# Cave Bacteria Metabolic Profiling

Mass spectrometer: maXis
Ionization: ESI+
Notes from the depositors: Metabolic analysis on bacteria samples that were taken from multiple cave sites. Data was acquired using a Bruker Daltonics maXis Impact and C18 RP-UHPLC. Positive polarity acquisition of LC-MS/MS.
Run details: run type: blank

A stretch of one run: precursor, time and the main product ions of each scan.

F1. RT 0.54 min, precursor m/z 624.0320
- Strong (above 20% of base peak): 622.0288
- Weak (below 20%): 624.0326, 558.0150, 540.0052, 477.9881, 393.9687

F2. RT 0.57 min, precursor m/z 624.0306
- Strong (above 20% of base peak): 622.0286
- Weak (below 20%): 558.0145, 540.0046, 477.9879, 393.9689

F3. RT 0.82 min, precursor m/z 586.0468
- Strong (above 20% of base peak): 558.0145
- Weak (below 20%): 586.0433, 559.0211, 495.0229, 452.0430, 411.9783, 356.2102, 316.9268, 232.9167, 94.0072

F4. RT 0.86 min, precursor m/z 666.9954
- Strong (above 20% of base peak): 622.0256
- Weak (below 20%): 655.9271, 623.0251, 602.0039, 558.0118, 540.0032, 477.9869, 455.9848, 393.9622, 387.9777

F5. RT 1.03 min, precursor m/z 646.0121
- Strong (above 20% of base peak): 644.0055
- Weak (below 20%): 545.3997, 541.0171, 411.7523, 409.1830, 396.1048, 375.9738, 329.1841, 323.2247, 220.0872

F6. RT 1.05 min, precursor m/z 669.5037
- Strong (above 20% of base peak): 623.0294, 622.0239, 540.0024
- Weak (below 20%): 624.0266, 477.9829, 476.0238, 393.9755, 350.9662, 331.2214, 296.9540

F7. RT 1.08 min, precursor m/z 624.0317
- Strong (above 20% of base peak): 622.0289
- Weak (below 20%): 558.0146, 540.0044, 477.9870

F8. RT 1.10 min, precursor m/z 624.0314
- Strong (above 20% of base peak): 622.0285
- Weak (below 20%): 558.0148, 540.0044, 477.9868, 393.9691

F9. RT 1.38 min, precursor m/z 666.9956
- Strong (above 20% of base peak): 622.0256
- Weak (below 20%): 630.0760, 623.0358, 602.0208, 539.9980, 466.1998, 379.2415, 297.1320, 256.0748, 230.1118

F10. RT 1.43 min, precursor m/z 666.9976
- Strong (above 20% of base peak): 623.0327, 622.0267, 602.0217
- Weak (below 20%): 540.0104, 464.7289, 425.9904, 359.1385, 341.2370, 245.1313, 229.1551

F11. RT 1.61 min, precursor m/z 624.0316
- Strong (above 20% of base peak): 622.0289
- Weak (below 20%): 558.0136, 540.0042, 477.9871, 475.9916

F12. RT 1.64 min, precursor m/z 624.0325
- Strong (above 20% of base peak): 622.0286
- Weak (below 20%): 558.0148, 540.0042, 477.9869, 475.9915

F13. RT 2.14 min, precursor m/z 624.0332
- Strong (above 20% of base peak): 622.0286
- Weak (below 20%): 558.0146, 540.0045, 477.9874

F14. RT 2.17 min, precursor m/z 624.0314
- Strong (above 20% of base peak): 622.0290
- Weak (below 20%): 558.0140, 540.0042, 477.9884, 393.9694

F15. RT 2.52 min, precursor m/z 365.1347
- Strong (above 20% of base peak): 365.1338
- Weak (below 20%): 341.1810, 323.1606, 243.0937, 235.1550, 199.1150, 196.9806, 163.0789, 151.0768, 131.0460

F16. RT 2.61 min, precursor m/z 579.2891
- Strong (above 20% of base peak): 302.1419, 301.1385
- Weak (below 20%): 406.2371, 346.2343, 329.2130, 327.2343, 303.1457, 277.2121, 249.1123, 128.0663

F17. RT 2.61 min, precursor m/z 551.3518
- Strong (above 20% of base peak): 551.3524
- Weak (below 20%): 477.7079, 466.2578, 327.2243, 324.3227, 308.0162, 305.2421, 277.2089, 186.0932, 141.0462

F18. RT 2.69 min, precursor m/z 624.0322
- Strong (above 20% of base peak): 622.0283
- Weak (below 20%): 558.0137, 540.0043, 477.9871, 475.9911, 393.9690, 327.2276

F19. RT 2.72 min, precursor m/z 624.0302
- Strong (above 20% of base peak): 622.0286
- Weak (below 20%): 558.0148, 540.0049, 477.9874, 393.9698

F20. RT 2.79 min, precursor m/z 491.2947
- Strong (above 20% of base peak): 491.2959
- Weak (below 20%): 489.4659, 489.2888, 488.3636, 321.2290, 319.1499, 282.8486, 257.1931, 201.1281, 163.9109

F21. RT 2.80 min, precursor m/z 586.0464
- Strong (above 20% of base peak): 586.0470, 559.0154, 558.0134, 393.9711, 343.2189
- Weak (below 20%): 475.9894, 331.9415, 326.3195, 305.2431, 303.2241

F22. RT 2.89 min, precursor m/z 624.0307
- Strong (above 20% of base peak): 622.0286
- Weak (below 20%): 558.0136, 540.0041, 477.9877

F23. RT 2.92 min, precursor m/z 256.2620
- Strong (above 20% of base peak): 256.2621
- Weak (below 20%): 254.0714, 212.0928, 161.1284, 155.0891, 144.1411, 144.1053, 135.1182, 130.1213, 127.0536

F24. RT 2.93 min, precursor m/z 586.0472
- Strong (above 20% of base peak): 586.0528, 559.0222, 558.0131, 475.9843
- Weak (below 20%): 455.9814, 411.9616, 301.1360, 289.9375, 288.9992, 287.2406

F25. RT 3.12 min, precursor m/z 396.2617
- Strong (above 20% of base peak): 381.2415, 379.2616, 339.1940, 283.1311, 230.1624, 229.1564
- Weak (below 20%): 380.2705, 323.1972, 257.1902, 244.1812

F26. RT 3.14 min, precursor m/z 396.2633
- Strong (above 20% of base peak): 380.2652, 379.2618, 339.1901, 323.1935, 283.1324, 230.1628, 229.1577
- Weak (below 20%): 381.2419, 325.1797, 244.1764

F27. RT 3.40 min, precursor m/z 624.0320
- Strong (above 20% of base peak): 622.0291
- Weak (below 20%): 558.0138, 540.0049, 477.9871, 475.9909, 455.9882, 393.9692

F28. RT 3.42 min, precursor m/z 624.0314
- Strong (above 20% of base peak): 622.0287
- Weak (below 20%): 558.0158, 540.0060, 477.9885, 475.9916, 455.9850, 413.9756, 393.9709, 331.9526

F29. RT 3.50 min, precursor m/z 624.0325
- Strong (above 20% of base peak): 622.0290
- Weak (below 20%): 558.0170, 540.0048, 477.9882, 475.9912, 393.9686

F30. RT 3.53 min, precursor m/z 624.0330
- Strong (above 20% of base peak): 622.0289
- Weak (below 20%): 624.0314, 558.0144, 540.0042, 477.9882, 475.9937, 455.9857, 393.9695

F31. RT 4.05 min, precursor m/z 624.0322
- Strong (above 20% of base peak): 622.0287
- Weak (below 20%): 558.0149, 540.0045, 477.9883, 475.9914

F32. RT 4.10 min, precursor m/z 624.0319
- Strong (above 20% of base peak): 622.0289
- Weak (below 20%): 558.0147, 540.0043, 477.9878, 393.9685

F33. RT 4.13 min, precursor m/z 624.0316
- Strong (above 20% of base peak): 622.0288
- Weak (below 20%): 558.0147, 540.0046, 477.9877, 475.9911, 393.9695

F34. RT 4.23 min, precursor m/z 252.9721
- Strong (above 20% of base peak): 119.9543, 117.9603, 115.9620, 99.9875
- Weak (below 20%): 170.9631, 152.0876, 136.9779, 123.0926, 110.0722, 99.9515

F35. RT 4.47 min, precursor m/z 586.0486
- Strong (above 20% of base peak): 586.0471, 558.0130, 517.2608, 455.9860, 341.2360, 314.1604, 267.1243, 217.1117, 199.1066, 100.9655

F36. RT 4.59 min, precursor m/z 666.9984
- Strong (above 20% of base peak): 623.0342, 622.0263
- Weak (below 20%): 646.9578, 628.4062, 602.0272, 540.0000, 436.0890, 376.7299, 292.1361, 226.2070

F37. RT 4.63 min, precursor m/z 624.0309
- Strong (above 20% of base peak): 622.0287
- Weak (below 20%): 558.0150, 540.0045, 477.9882

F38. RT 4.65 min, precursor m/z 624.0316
- Strong (above 20% of base peak): 622.0286
- Weak (below 20%): 558.0148, 540.0043, 477.9874, 475.9912

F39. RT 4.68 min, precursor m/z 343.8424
- Strong (above 20% of base peak): 129.1006, 110.0719
- Weak (below 20%): 341.1761, 319.0506, 313.2004, 244.1677, 200.1072, 195.1142, 187.9507, 147.1139

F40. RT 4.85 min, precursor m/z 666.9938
- Strong (above 20% of base peak): 623.0278, 622.0256
- Weak (below 20%): 603.0255, 602.0247, 586.3366, 539.9996, 519.9877, 455.9973, 433.8129, 130.0512

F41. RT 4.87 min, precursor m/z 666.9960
- Strong (above 20% of base peak): 623.0325, 622.0302
- Weak (below 20%): 540.0046, 416.2823, 413.9738, 393.9652, 355.2654, 331.9537, 235.1213, 115.0616

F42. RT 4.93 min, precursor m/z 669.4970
- Strong (above 20% of base peak): 622.0256
- Weak (below 20%): 624.0292, 623.0230, 602.0227, 539.9997, 477.9871, 442.1409, 382.2047, 197.1284, 112.0811

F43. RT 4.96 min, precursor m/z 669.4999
- Strong (above 20% of base peak): 623.0267, 622.0255
- Weak (below 20%): 602.0197, 583.0251, 558.0144, 540.0057, 494.8682, 477.9894, 386.0773, 331.9526

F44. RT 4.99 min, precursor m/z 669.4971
- Strong (above 20% of base peak): 623.0253, 622.0275
- Weak (below 20%): 639.9894, 602.0161, 571.5775, 540.9897, 540.0073, 477.9834, 475.9867, 397.3919

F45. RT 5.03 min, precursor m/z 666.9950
- Strong (above 20% of base peak): 623.0364, 622.0255
- Weak (below 20%): 622.1129, 602.0208, 558.0181, 540.0025, 456.7635, 352.0359, 331.9491, 220.9966

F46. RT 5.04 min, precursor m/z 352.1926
- Strong (above 20% of base peak): 311.0674, 285.0869, 281.0577, 268.0810, 267.0779, 243.0105, 227.0188
- Weak (below 20%): 307.1325, 282.0605, 211.1563

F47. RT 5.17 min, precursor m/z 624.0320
- Strong (above 20% of base peak): 622.0282
- Weak (below 20%): 558.0137, 540.0041, 477.9875

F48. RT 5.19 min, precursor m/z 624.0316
- Strong (above 20% of base peak): 622.0292
- Weak (below 20%): 558.0148, 540.0045, 477.9887

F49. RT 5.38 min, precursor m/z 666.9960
- Strong (above 20% of base peak): 622.0245
- Weak (below 20%): 623.0239, 542.3870, 539.9973, 536.7816, 497.2237, 488.2184, 477.9810, 357.2165, 356.1279

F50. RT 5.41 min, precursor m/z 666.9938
- Strong (above 20% of base peak): 623.0303, 622.0252, 540.0032
- Weak (below 20%): 661.5853, 484.8685, 357.7012, 341.2446, 253.9261, 122.0670, 102.0570

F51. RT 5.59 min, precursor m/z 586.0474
- Strong (above 20% of base peak): 586.0392, 558.0099, 183.1484, 182.0900
- Weak (below 20%): 525.1020, 475.9944, 422.2041, 335.0308, 322.1821, 121.0851

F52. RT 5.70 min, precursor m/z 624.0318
- Strong (above 20% of base peak): 622.0292
- Weak (below 20%): 558.0149, 540.0044, 477.9872, 475.9921

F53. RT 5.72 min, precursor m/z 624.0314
- Strong (above 20% of base peak): 622.0289
- Weak (below 20%): 558.0149, 540.0042, 477.9875, 475.9907

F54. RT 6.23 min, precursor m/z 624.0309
- Strong (above 20% of base peak): 622.0286
- Weak (below 20%): 558.0156, 540.0045, 477.9875, 475.9915, 455.9862, 393.9696

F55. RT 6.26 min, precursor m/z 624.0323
- Strong (above 20% of base peak): 622.0292
- Weak (below 20%): 558.0142, 540.0048, 477.9883, 475.9911

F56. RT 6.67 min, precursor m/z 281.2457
- Strong (above 20% of base peak): 149.0226
- Weak (below 20%): 225.1261, 165.1553, 150.0274, 139.1124, 135.1190, 121.0996, 112.1401, 107.0835, 100.0946

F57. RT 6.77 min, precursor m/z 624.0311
- Strong (above 20% of base peak): 622.0281
- Weak (below 20%): 558.0138, 540.0037, 477.9861

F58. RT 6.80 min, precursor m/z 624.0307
- Strong (above 20% of base peak): 622.0279
- Weak (below 20%): 558.0143, 540.0038, 477.9875

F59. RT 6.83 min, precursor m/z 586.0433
- Strong (above 20% of base peak): 586.0378, 558.0107, 475.9871, 455.9860, 413.9687
- Weak (below 20%): 373.1061, 327.2292, 289.9426, 214.9945, 208.1196

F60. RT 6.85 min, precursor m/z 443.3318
- Strong (above 20% of base peak): 443.3312
- Weak (below 20%): 345.1917, 332.1804, 323.2065, 287.2361, 183.1142, 179.1150, 170.1013, 162.9046, 119.9742
